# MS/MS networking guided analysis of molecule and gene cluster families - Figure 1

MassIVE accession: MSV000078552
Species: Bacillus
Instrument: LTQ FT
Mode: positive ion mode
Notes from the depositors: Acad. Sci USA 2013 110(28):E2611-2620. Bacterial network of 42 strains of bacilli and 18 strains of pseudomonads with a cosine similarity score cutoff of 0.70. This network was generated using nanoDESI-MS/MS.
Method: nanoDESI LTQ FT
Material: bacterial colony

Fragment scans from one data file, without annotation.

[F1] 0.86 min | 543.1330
ProductMz  Int.
389.3831  56
401.0437  53
403.1475  69
415.2378  41
417.0833  55
455.1910  44
457.4091  40
459.8441  170
460.9197  97
461.9996  48
469.0835  153
470.0937  128
471.1599  187
472.3674  58
473.4639  53
475.9266  48
477.0201  58
478.0497  55
483.2827  54
485.4110  92
486.3885  55
487.3826  60
497.4593  44
498.1623  83
498.7904  41
499.4991  198
500.4062  73
501.3378  129
502.2491  61
508.5175  43
509.4616  51
516.2227  65
525.5081  260
526.1763  277
527.2560  999
528.2856  217

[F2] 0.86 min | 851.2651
ProductMz  Int.
347.1301  134
348.1908  120
365.1057  94
366.2252  44
467.2872  45
468.3662  63
509.2694  328
510.2984  389
511.3993  78
527.2949  347
528.2853  438
529.3165  97
630.3123  78
671.3977  189
672.2743  574
673.4172  120
689.2994  303
690.3259  999
691.3184  282
692.2600  35
705.2857  25
732.3645  56
733.3340  38
762.2034  42
767.8397  69
768.7823  45
778.0784  48
779.1418  28
784.0496  30
791.2244  108
792.2750  936
793.3245  292
794.3431  45
805.7076  32
834.2596  249
835.5293  124

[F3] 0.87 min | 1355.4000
ProductMz  Int.
705.3689  43
849.4363  73
867.3231  206
868.3258  94
869.2112  32
969.4296  42
1011.3750  149
1012.3768  105
1013.5098  40
1029.3545  420
1030.3988  201
1031.3562  72
1131.5942  60
1132.5619  27
1173.4065  216
1174.4758  180
1175.5630  59
1191.3734  679
1192.3488  487
1193.4884  235
1194.5457  47
1233.4415  149
1234.5212  86
1235.6290  68
1264.2661  27
1278.3057  27
1293.4133  999
1294.4459  843
1295.4580  356
1296.4592  104
1310.8964  30
1334.7144  29
1335.3428  166
1336.3667  209
1337.2886  90
1338.3870  33

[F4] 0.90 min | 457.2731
ProductMz  Int.
294.2581  97
301.3343  59
304.0928  77
315.1841  177
316.1519  177
317.2166  65
321.2014  64
329.2564  60
331.2969  155
332.3049  76
333.7147  70
343.2956  70
345.4174  58
354.4379  65
357.2264  65
366.1895  75
372.0792  63
373.1405  86
381.9807  83
383.1357  58
384.1249  438
387.8641  88
397.1784  82
398.1853  175
399.2274  82
400.1992  93
410.1598  124
411.1554  143
412.0882  192
413.7547  91
420.2408  103
422.3690  60
438.3696  999
439.4028  850
440.5277  563
447.1105  64

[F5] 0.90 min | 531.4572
ProductMz  Int.
350.3387  77
368.2405  95
383.9992  138
388.2827  76
402.3169  157
404.2595  90
413.0638  114
415.1804  104
416.2527  73
431.2967  135
441.2810  112
447.0495  143
447.9566  76
456.2483  144
457.3257  76
458.2861  82
459.3666  80
462.1593  96
463.1505  82
470.0339  212
471.0974  78
472.3485  110
473.2453  136
474.1972  77
485.2601  221
486.0702  154
487.3055  108
488.4162  172
494.1502  90
495.0378  88
496.1347  99
500.3791  77
501.6034  119
512.4409  869
513.3956  999
514.4278  800

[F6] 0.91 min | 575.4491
ProductMz  Int.
368.0498  34
383.9911  47
405.4678  24
432.3351  24
433.4578  33
445.4749  34
447.2173  36
455.2165  23
459.3463  28
473.3503  22
475.4585  56
485.2406  28
486.2777  26
489.5700  42
490.7393  22
501.3044  42
502.9038  27
503.6855  22
512.3523  27
513.8917  22
514.8501  50
515.5491  41
516.7151  39
517.5675  48
527.5394  52
528.4625  80
529.4349  91
530.2520  44
531.2245  93
538.5248  26
539.4194  35
545.5346  40
547.5173  24
556.5190  543
557.3905  999
558.5375  107

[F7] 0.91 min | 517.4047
ProductMz  Int.
167.1063  599
283.0974  52
341.0728  74
355.2215  87
389.2201  104
390.1326  79
400.1278  57
401.1593  56
404.1274  66
405.1531  81
417.1743  58
418.2530  53
426.0872  326
427.1049  999
428.1102  232
429.4532  58
442.0139  76
443.1018  73
444.1206  64
447.9828  67
450.0154  74
455.3453  66
457.2582  137
458.1213  61
459.2195  60
470.2428  111
471.2801  173
472.1778  186
473.2183  184
474.2496  155
481.2209  62
486.4227  75
487.3803  57
498.1898  489
499.2888  867
500.3586  484

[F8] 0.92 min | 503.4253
ProductMz  Int.
372.2427  51
374.0908  86
375.2173  72
376.2561  51
387.1534  80
389.2776  63
390.2207  93
403.2380  73
411.4097  54
412.1310  214
413.1998  246
419.0795  53
427.0736  58
429.3367  57
430.4892  62
431.2636  79
434.2047  62
435.3131  85
442.4404  125
443.3346  109
444.1677  76
445.2500  84
446.0626  52
456.3018  69
457.1514  160
458.2693  259
459.2090  260
460.2398  153
472.3506  99
473.2280  102
474.3695  56
483.3331  62
484.3366  590
485.2624  999
486.1265  604
487.1939  112

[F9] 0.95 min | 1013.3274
ProductMz  Int.
347.3849  73
365.3861  22
467.4498  25
509.4620  263
510.4192  49
527.4573  193
528.5458  36
629.4700  57
671.4358  354
672.4404  83
689.5751  681
690.4894  106
791.4130  71
792.4314  20
833.4843  417
834.4606  129
851.5464  923
852.4749  203
893.4185  85
894.3993  33
953.4993  999
954.4226  277
995.4250  85
996.3838  35

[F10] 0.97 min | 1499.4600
ProductMz  Int.
509.3551  109
671.4143  235
672.4192  50
689.3166  112
791.3335  41
833.3837  296
834.4150  81
851.3850  267
852.4147  64
953.3475  75
995.4358  345
996.3632  106
1013.3527  533
1014.3739  142
1115.4271  134
1116.4565  58
1157.3585  397
1158.4155  145
1173.3645  52
1175.4180  766
1176.4607  331
1277.4575  134
1278.5396  56
1319.4370  420
1320.4446  182
1335.3492  103
1336.5034  81
1337.4485  847
1338.4901  400
1379.5142  166
1380.4385  99
1439.4158  999
1440.4597  604
1441.4545  75
1481.5034  98
1482.4495  58

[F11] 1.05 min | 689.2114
ProductMz  Int.
347.2035  268
348.2626  232
349.1985  43
365.1927  205
366.1832  173
367.2793  22
467.3649  36
468.4040  40
469.3289  20
509.2000  270
510.2045  786
511.2415  173
512.2360  26
527.2864  361
528.2866  999
529.2397  241
530.3340  32
570.2700  39
571.2839  26
600.3868  27
629.1650  76
630.2412  788
631.2621  212
632.3530  23
646.1681  22
647.4102  30
672.2106  171
673.2139  109
674.2196  39

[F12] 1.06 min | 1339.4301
ProductMz  Int.
509.3707  105
527.4315  41
671.4438  196
672.4175  50
689.4581  139
690.4724  41
791.4707  55
833.4546  240
834.4900  85
835.4957  31
851.4408  319
852.4768  99
853.4767  31
953.5135  72
954.5013  31
995.4973  272
996.5046  109
997.4733  36
1013.4467  508
1014.4827  204
1015.4602  66
1115.5044  74
1116.4948  34
1157.4934  326
1158.5135  144
1159.4890  52
1175.4897  625
1176.4657  287
1177.4784  113
1217.4652  107
1218.4586  57
1277.4658  999
1278.4564  401
1279.4508  141
1280.4193  46
1319.3962  58

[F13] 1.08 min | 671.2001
ProductMz  Int.
347.1715  336
348.2783  39
509.2614  999
510.3534  167
527.2751  42
543.1656  20
611.2639  30
627.1704  30
628.2581  23
651.4583  21
652.1905  103
653.2145  93
654.1554  70

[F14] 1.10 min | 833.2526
ProductMz  Int.
347.2036  192
509.2538  777
510.3015  23
671.2809  999
672.2783  39
689.3312  54
773.3969  33
787.3669  22
788.3824  29
814.1259  88
815.4769  74

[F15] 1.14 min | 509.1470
ProductMz  Int.
185.2208  31
329.2422  24
347.1760  999
348.1756  97
365.2844  38
368.1776  20
393.1829  21
396.0570  26
397.1497  38
418.2549  33
419.1299  39
423.1208  26
424.0008  36
425.2017  23
432.2458  20
434.1888  28
435.0602  32
439.9370  46
441.1723  23
448.1736  20
449.2366  43
450.1478  31
451.2874  22
462.1443  56
463.2366  42
464.2442  69
465.2412  61
472.3939  23
478.2798  20
479.2506  40
490.3957  246
491.3565  294
492.0952  177

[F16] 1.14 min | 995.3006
ProductMz  Int.
347.1998  135
509.2446  592
510.2970  39
669.5453  49
671.2379  999
672.3032  99
833.2937  999
834.3811  210
849.2587  190
850.4164  63
851.5735  74
866.3533  74
867.5908  35
893.1469  48
904.1720  41
905.2509  38
909.8644  48
919.2599  55
920.0724  114
921.0872  54
925.6117  63
934.5088  56
935.5803  60
947.6377  41
949.4711  116
950.4520  88
951.3547  52
957.8203  37
958.7585  41
963.5255  60
964.5217  51
965.4325  34
975.4329  181
976.2223  267
977.3235  160
978.1523  81

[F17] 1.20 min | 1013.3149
ProductMz  Int.
509.3243  153
525.3517  151
669.2220  133
671.2858  173
687.3488  408
688.3549  154
689.3181  131
831.3464  217
833.4110  140
849.2532  999
850.2812  241
851.3207  184
881.1885  121
882.0253  160
920.1272  223
921.1841  151
935.0436  148
936.0060  211
937.1022  254
949.0414  145
950.1146  146
951.3955  565
952.3597  186
953.3108  133
964.0782  235
965.3160  366
966.3691  227
967.5137  244
974.2887  116
980.6366  129
981.4204  121
991.4841  617
992.4507  834
993.1709  317
993.8197  565
994.5514  146

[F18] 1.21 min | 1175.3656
ProductMz  Int.
509.2028  122
525.2668  78
669.3141  70
671.3634  97
687.2394  251
831.4591  125
833.4556  163
849.2338  631
851.4581  106
897.3246  46
993.2180  239
994.6572  88
995.5242  151
1009.3748  49
1010.7629  224
1011.4187  999
1012.5133  144
1013.5271  98
1043.7313  80
1053.4553  95
1082.1630  52
1083.2942  70
1097.8577  54
1099.7913  50
1112.3395  84
1113.3627  581
1114.3762  98
1127.5842  160
1128.5386  71
1129.4036  64
1135.8665  66
1141.4568  46
1143.3654  55
1153.6492  275
1154.6451  303
1155.5626  231

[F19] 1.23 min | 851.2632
ProductMz  Int.
347.1430  150
509.3351  326
525.3743  231
659.0741  130
669.3315  255
671.4493  279
687.2430  740
688.2774  219
689.2500  211
719.8357  235
731.5518  166
732.3367  151
734.7054  122
737.0979  116
758.1382  236
759.1599  178
773.9838  200
775.0665  123
776.1339  135
788.6697  190
789.3862  277
790.3119  226
791.3030  158
801.4622  167
802.1659  287
803.1742  238
804.0824  246
805.4067  317
806.2307  120
812.2429  141
818.4552  141
819.3474  246
829.6560  343
830.4354  819
831.2886  999
832.3594  539

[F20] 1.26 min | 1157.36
ProductMz  Int.
347.2798  36
509.3175  316
510.3936  26
671.2850  589
672.3066  32
833.3014  808
834.3156  81
995.3595  999
996.4670  100
1012.3497  57
1013.3442  56
1076.4382  37
1097.4872  35
1126.7424  23
1137.8318  54
1138.8215  45
1139.6570  28

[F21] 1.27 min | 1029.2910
ProductMz  Int.
545.0715  23
690.3630  38
706.1992  45
707.3544  61
708.4073  97
709.4528  21
851.3444  56
852.3054  145
853.2902  49
868.5454  46
869.5264  163
870.3757  397
871.2909  152
904.0278  30
904.7313  31
912.2815  54
913.3644  50
942.1658  56
947.9648  25
957.1356  22
958.1572  50
959.0878  21
970.1825  46
971.6101  180
972.3962  999
973.3359  243
974.3517  42
985.6366  37
987.3593  38
988.2638  55
989.2418  60
996.3584  39
1002.2213  52
1004.3831  26
1014.2690  332
1015.4779  166

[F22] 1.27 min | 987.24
ProductMz  Int.
751.0706  65
818.7185  68
828.9230  67
849.3025  92
857.4552  123
858.8406  196
870.4309  102
871.3909  97
873.3258  65
874.2361  82
896.4106  553
897.3372  254
898.4565  155
909.3768  67
910.2812  145
911.3492  77
912.0702  81
912.7000  129
913.9792  124
925.8556  145
926.9885  150
928.1926  81
939.7700  124
940.8541  192
941.5359  314
942.4495  133
943.5189  154
949.5786  134
950.5745  68
951.4026  66
955.6206  165
956.5349  93
967.5245  683
968.4896  999
969.6071  480
970.8164  104

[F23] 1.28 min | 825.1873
ProductMz  Int.
674.7031  28
693.2948  21
696.1937  95
697.2432  158
709.0151  22
710.1523  28
711.4343  31
712.3470  57
713.3552  151
734.2112  492
735.1703  999
736.1974  20
739.8431  36
740.8981  22
750.0396  96
751.0559  48
752.1255  28
756.2842  24
762.4285  31
763.6036  20
764.3556  33
765.1913  24
765.9985  30
777.8367  67
778.8021  44
780.2037  76
781.4048  70
782.5817  24
788.3328  25
794.5939  40
795.5557  23
806.2098  281
807.2888  191
808.2533  80

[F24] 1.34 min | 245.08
ProductMz  Int.
83.0546  29
107.0991  40
111.0855  43
129.1744  38
137.1519  33
139.0882  77
142.9520  29
145.1158  43
147.1283  89
149.0913  87
155.1321  47
157.1739  58
159.1183  46
161.2115  123
162.1732  170
163.1545  81
166.1316  26
169.1755  74
171.1021  154
181.2310  54
187.2369  106
188.1827  29
190.2357  35
191.2379  58
198.2187  53
200.1106  34
201.1882  72
202.1319  35
208.1428  27
209.1691  113
212.1763  38
216.1811  34
217.2588  145
226.1496  337
227.1505  999
228.2209  100

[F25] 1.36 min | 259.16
ProductMz  Int.
111.1244  22
129.1094  49
133.1527  85
135.1649  53
147.0888  128
152.1332  25
161.1481  51
163.0238  70
169.1340  21
175.1116  999
176.1307  81
185.1147  359
189.2415  77
199.2381  65
201.2193  69
202.2466  37
204.2224  54
212.0861  27
230.2930  49
231.1880  54
241.2226  552
242.2282  61
244.2450  67

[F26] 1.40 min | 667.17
ProductMz  Int.
246.1575  41
325.3174  39
341.1329  268
355.0391  112
371.3013  51
425.9647  40
429.0331  999
444.9492  240
446.1777  49
463.3177  42
490.3040  49
504.9984  50
537.0873  63
549.1487  66
562.1204  39
567.4250  42
568.4454  53
574.3242  42
576.2912  74
589.2628  53
594.4187  42
597.1066  75
599.1288  100
599.9867  45
606.0310  88
607.3167  76
608.1962  66
609.0156  60
619.8383  54
620.8872  150
621.7658  62
623.4574  65
638.5529  52
648.1571  365
649.2599  162
650.3393  163

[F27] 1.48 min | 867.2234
ProductMz  Int.
523.5173  91
525.5453  84
543.3441  97
665.4550  77
685.3311  107
687.4429  91
703.3392  250
705.1965  110
715.4131  89
737.3743  130
758.2325  71
767.7402  63
779.4958  123
780.8420  128
783.7225  74
789.4471  67
790.4589  75
791.4675  79
792.4043  74
796.1018  62
805.3356  374
806.4924  228
817.9010  167
818.9653  137
819.7325  354
820.5227  158
821.2036  86
829.8158  76
833.8625  100
834.6189  147
835.4597  85
836.6996  75
845.5537  646
846.8754  999
847.6248  429
848.5558  377

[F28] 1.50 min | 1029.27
ProductMz  Int.
509.3171  205
546.6366  160
548.6532  173
629.4837  236
671.5010  80
685.1385  115
686.4064  125
701.6147  173
703.3033  257
806.1238  130
848.5544  120
851.4324  200
864.7356  199
865.3596  309
866.2756  199
876.7644  176
885.3768  148
899.6545  110
901.1771  298
908.4622  82
936.4951  73
957.9883  108
958.7794  187
964.5741  108
966.2487  116
967.3785  999
979.6614  102
982.3398  187
983.1233  112
993.8293  291
996.4891  235
1000.0314  105
1008.8584  622
1009.6134  519
1010.4994  809
1017.4122  107

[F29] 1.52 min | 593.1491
ProductMz  Int.
221.2130  24
267.0679  53
268.0705  50
281.0431  25
282.2183  43
355.1217  638
356.1429  999
357.1784  369
371.0522  86
372.0561  118
373.0866  50
577.0741  69
577.9244  109
578.8961  31

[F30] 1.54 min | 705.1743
ProductMz  Int.
341.0769  226
354.9970  179
365.2758  316
372.3708  130
379.3315  188
397.4330  215
509.2751  100
510.7627  101
516.3867  184
517.5424  146
525.2917  310
527.0538  175
528.3434  200
539.1849  112
541.2590  539
543.4523  284
563.8893  124
570.1843  126
578.8514  112
592.0352  460
617.9692  183
622.0256  112
627.9199  235
629.5095  96
641.7025  163
643.4592  402
656.9003  177
658.3135  223
659.4513  175
671.1104  133
676.0775  157
685.0895  999
686.0674  186
687.0358  112
696.6578  95
701.9751  97

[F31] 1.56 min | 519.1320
ProductMz  Int.
221.1933  24
281.1215  802
282.1094  862
283.0666  325
298.7473  126
299.9349  156
300.9945  37
342.1263  25
416.1731  33
417.2646  24
502.5157  57
503.9422  999
505.0666  430

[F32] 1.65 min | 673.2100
ProductMz  Int.
347.1384  152
348.0480  157
431.0972  97
468.8020  105
509.2651  170
510.4601  115
511.3322  332
525.2822  134
527.3541  193
538.1274  139
563.6549  184
565.6299  98
574.9771  396
575.9276  108
586.1199  178
588.5094  477
589.1965  528
590.2316  161
590.9997  278
592.0532  334
594.0862  175
602.0417  118
603.8990  380
604.8875  286
606.0585  247
607.6284  107
609.9794  92
613.1312  189
614.6295  125
628.0493  384
628.9353  532
633.0359  189
645.5630  97
654.1361  989
655.0205  999
655.8658  461

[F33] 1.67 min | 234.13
ProductMz  Int.
83.0323  97
117.0633  394
173.2202  26
177.1636  24
179.1223  999
191.2240  22
215.1725  117
216.2003  57
217.1561  55

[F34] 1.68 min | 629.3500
ProductMz  Int.
305.1672  284
346.7564  142
420.1812  143
446.8845  121
467.1698  862
478.9288  167
509.1557  493
510.2343  334
525.5939  135
530.8756  254
543.1044  254
544.9650  957
546.0503  466
547.8894  153
549.0366  275
558.6874  188
559.8694  229
560.9348  666
562.0151  359
569.2448  999
570.3624  428
574.9045  356
582.0632  164
582.8427  203
584.1993  311
584.9538  603
586.0303  207
590.9005  404
600.3809  224
602.7882  456
604.0045  155
604.9685  249
610.2145  789
611.0583  778
611.9780  655
620.7429  129

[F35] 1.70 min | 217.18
ProductMz  Int.
91.1133  62
95.0583  70
106.0893  35
114.0926  22
117.1103  121
123.0964  30
129.1175  507
144.1888  48
155.0640  342
156.1694  39
157.1411  175
158.1787  64
159.1279  86
159.9893  100
161.1129  185
169.0989  35
173.1459  278
174.2007  40
175.2023  168
176.0811  30
181.2171  70
184.1617  28
187.0903  63
188.1048  77
198.2381  325
199.1305  999
200.2518  147
201.1007  28

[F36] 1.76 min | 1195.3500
ProductMz  Int.
706.2802  22
707.3064  52
851.3964  56
867.2072  21
868.3073  79
869.3073  199
870.2946  76
971.3491  23
1012.4142  31
1013.3463  159
1014.3647  64
1029.3470  29
1030.5270  78
1031.3326  438
1032.3680  148
1033.3373  50
1072.7408  21
1073.4387  67
1074.4501  40
1075.3634  25
1131.4969  27
1133.3059  999
1134.3514  335
1135.3850  86
1136.3505  28
1175.5452  86
1176.5325  42

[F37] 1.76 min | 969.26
ProductMz  Int.
645.2120  161
805.3873  104
807.2341  175
837.1572  81
840.0168  108
849.1263  217
851.2668  767
852.3438  235
853.3151  86
877.6353  156
878.4840  80
879.2816  127
883.8240  95
892.5076  82
893.4355  80
894.1378  125
895.2957  108
907.4633  76
908.2660  79
909.2806  999
910.3271  321
921.2328  97
922.1942  187
923.2535  325
924.4205  188
925.3812  187
926.3624  145
932.1614  123
933.2756  84
935.0410  121
937.4484  85
938.5748  102
949.4952  364
950.3468  521
951.3823  522
952.4596  206

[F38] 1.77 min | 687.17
ProductMz  Int.
347.2354  113
442.7816  86
507.2523  111
509.3257  150
525.2231  394
526.2725  115
527.3062  117
557.4907  133
558.4260  87
559.2202  175
571.3224  105
572.4403  109
574.1371  110
575.1964  83
587.0250  90
596.2356  105
597.1764  121
602.0662  119
610.9552  95
612.1191  186
613.1351  89
618.0530  98
626.1688  128
627.3136  227
629.2692  87
640.0061  119
641.0220  131
642.3794  398
643.2649  161
644.1434  154
656.2730  209
657.2784  99
667.5554  152
668.1885  791
669.2766  999
670.2361  436

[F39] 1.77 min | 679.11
ProductMz  Int.
445.0875  72
510.2508  69
529.1322  113
550.2184  332
551.2407  923
552.2149  162
559.2957  74
561.1084  128
571.1307  82
575.2263  73
579.0640  76
588.1271  373
589.1689  999
590.2106  237
594.1293  83
595.2864  107
604.0554  134
605.1945  151
610.1524  71
611.0703  74
618.2781  80
619.1506  102
620.1555  123
631.9094  237
633.2279  357
634.2097  370
635.2942  321
636.2792  149
643.2535  83
648.4112  160
649.4419  129
650.3766  123
659.3994  199
660.2987  720
661.2664  629
662.2582  436

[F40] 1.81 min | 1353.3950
ProductMz  Int.
850.5046  21
851.3620  35
867.4686  30
868.3464  36
869.3344  96
971.4312  21
1012.4506  31
1013.4023  91
1014.3864  24
1029.4012  36
1030.3859  67
1031.3954  293
1032.3984  87
1133.3518  33
1174.7008  47
1175.4379  183
1176.3987  77
1191.6215  35
1192.6234  102
1193.4176  512
1194.3951  165
1195.3589  47
1234.5703  31
1235.4639  125
1236.4850  43
1265.4321  30
1293.4805  25
1294.5498  90
1295.3971  999
1296.3762  340
1297.3801  126
1298.4189  36
1337.4285  84
1338.4430  56
